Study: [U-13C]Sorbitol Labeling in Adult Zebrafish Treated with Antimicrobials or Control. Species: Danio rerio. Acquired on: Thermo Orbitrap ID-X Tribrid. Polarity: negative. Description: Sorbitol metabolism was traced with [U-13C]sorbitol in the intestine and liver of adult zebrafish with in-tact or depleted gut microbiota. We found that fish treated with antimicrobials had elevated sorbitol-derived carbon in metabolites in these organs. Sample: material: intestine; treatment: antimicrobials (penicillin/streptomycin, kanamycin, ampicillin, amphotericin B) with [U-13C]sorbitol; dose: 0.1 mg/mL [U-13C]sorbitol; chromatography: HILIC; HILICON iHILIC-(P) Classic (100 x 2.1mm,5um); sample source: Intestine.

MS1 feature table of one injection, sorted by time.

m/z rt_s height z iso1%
372.904 816 6.0e4 1 2
432.841 816 1.5e4 - -
196.934 816 1.1e4 - -
120.038 816 8.0e3 - -
458.923 816 6.8e3 - -
256.950 816 6.3e3 - -
398.901 816 6.3e3 - -
73.030 816 5.5e3 - -
514.845 816 4.7e3 - -
282.948 816 4.2e3 - -
116.973 816 4.1e3 - -
320.997 817 3.8e4 1 8
376.919 817 3.0e4 - -
316.898 817 1.2e4 - -
200.947 817 8.0e3 - -
173.424 817 7.8e3 - -
96.970 817 4.9e3 - -
239.997 817 4.6e3 - -
98.957 817 4.4e3 - -
147.948 817 3.2e3 - -
196.943 817 1.4e4 - -
278.986 817 1.4e4 - -
262.958 817 4.4e3 - -
196.948 817 4.3e3 - -
282.951 817 3.5e3 - -
140.964 818 8.8e3 - -
142.024 818 7.6e3 - -
140.946 818 5.9e3 - -
223.026 818 5.1e3 - -
140.995 818 3.7e3 - -
141.042 818 3.2e3 - -
262.955 819 7.3e3 - -
360.990 819 7.3e3 - -
198.943 819 6.3e3 - -
144.024 819 3.6e3 - -
403.001 819 8.8e3 - -
299.006 819 3.4e3 - -
174.944 820 4.4e3 - -
480.905 820 3.3e3 - -
394.885 820 3.4e4 - -
